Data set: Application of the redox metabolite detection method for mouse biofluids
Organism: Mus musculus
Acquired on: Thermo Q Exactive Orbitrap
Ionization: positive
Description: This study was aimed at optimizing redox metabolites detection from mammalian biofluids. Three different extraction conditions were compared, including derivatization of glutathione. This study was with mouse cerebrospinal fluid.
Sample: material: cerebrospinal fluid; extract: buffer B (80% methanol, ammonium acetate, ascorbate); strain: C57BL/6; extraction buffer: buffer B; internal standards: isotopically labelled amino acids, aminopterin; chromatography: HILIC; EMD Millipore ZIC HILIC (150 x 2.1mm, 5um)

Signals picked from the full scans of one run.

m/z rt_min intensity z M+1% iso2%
168.946 11.47 3.5e4 - - -
252.123 11.47 3.1e4 - - -
137.984 11.47 3.1e4 - - -
127.087 11.47 3.1e4 - - -
220.133 11.47 2.7e4 - - -
278.269 11.47 2.7e4 - - -
226.936 11.47 2.6e4 - - -
238.180 11.47 2.6e4 - - -
197.008 11.47 2.5e4 - - -
322.910 11.47 2.4e4 - - -
142.134 11.47 2.1e4 - - -
221.074 11.47 2.0e4 - - -
172.141 11.47 1.8e4 - - -
149.056 11.51 3.8e4 - - -
685.202 11.51 2.9e4 - - -
168.138 11.51 2.8e4 - - -
336.310 11.51 2.8e4 - - -
206.067 11.51 2.7e4 - - -
280.105 11.51 2.6e4 - - -
759.219 11.51 2.5e4 - - -
143.082 11.51 2.4e4 - - -
115.112 11.51 2.1e4 - - -
422.338 11.51 1.9e4 - - -
181.122 11.51 1.7e4 - - -
74.094 11.54 4.2e4 - - -
351.066 11.54 4.0e4 - - -
186.185 11.54 3.4e4 - - -
170.129 11.54 3.0e4 - - -
188.129 11.54 2.5e4 - - -
106.086 11.54 2.5e4 - - -
212.164 11.54 2.3e4 - - -
143.118 11.54 2.2e4 - - -
153.102 11.54 2.2e4 - - -
173.201 11.58 2.8e4 - - -
362.211 11.58 2.7e4 - - -
127.112 11.58 1.9e4 - - -
87.044 11.58 1.7e4 - - -
196.941 11.62 5.0e4 - - -
231.950 11.62 4.5e4 - - -
141.139 11.62 3.9e4 - - -
169.122 11.62 3.4e4 - - -
493.407 11.62 2.5e4 - - -
197.008 11.62 2.5e4 - - -
193.991 11.62 2.5e4 - - -
309.227 11.62 2.4e4 - - -
308.279 11.62 2.3e4 - - -
157.122 11.62 2.1e4 - - -
156.102 11.62 2.1e4 - - -
185.165 11.62 2.0e4 - - -
232.984 11.65 6.2e4 - - -
214.939 11.65 4.8e4 - - -
195.025 11.65 4.4e4 - - -
191.958 11.65 4.0e4 - - -
124.041 11.65 3.7e4 - - -
211.002 11.65 3.5e4 - - -
172.922 11.65 3.0e4 - - -
134.966 11.65 2.9e4 - - -
225.196 11.65 2.7e4 - - -
211.169 11.65 2.6e4 - - -
708.487 11.65 2.6e4 - - -
244.190 11.65 2.3e4 - - -
520.435 11.65 2.2e4 - - -
291.252 11.65 2.2e4 - - -
101.107 11.65 2.1e4 - - -
432.238 11.65 1.7e4 - - -
175.144 11.69 6.0e4 - - -
230.916 11.69 4.4e4 - - -
526.431 11.69 4.4e4 - - -
215.973 11.69 4.0e4 - - -
143.107 11.69 3.8e4 - - -
268.925 11.69 3.1e4 - - -
268.913 11.69 2.8e4 - - -
600.519 11.69 2.4e4 - - -
140.126 11.69 2.3e4 - - -
535.265 11.69 2.3e4 - - -
142.086 11.69 2.0e4 - - -
422.338 11.69 1.9e4 - - -
100.039 11.69 1.9e4 - - -
208.133 11.69 1.7e4 - - -
190.924 11.73 4.0e4 - - -
317.149 11.73 2.5e4 - - -
226.159 11.73 2.4e4 - - -
178.131 11.73 2.2e4 - - -
140.082 11.73 2.1e4 - - -
164.136 11.73 1.7e4 - - -
284.149 11.73 1.7e4 - - -
126.103 11.76 3.2e4 - - -
75.093 11.76 3.2e4 - - -
126.055 11.76 2.8e4 - - -
277.179 11.76 2.8e4 - - -
278.269 11.76 2.2e4 - - -
220.182 11.76 2.0e4 - - -
641.149 11.80 8.1e4 - - -
265.111 11.80 5.3e4 - - -
613.158 11.80 4.3e4 - - -
180.894 11.80 3.6e4 - - -
512.415 11.80 3.6e4 - - -
472.339 11.80 3.2e4 - - -
138.055 11.80 3.1e4 - - -
557.247 11.80 3.1e4 - - -
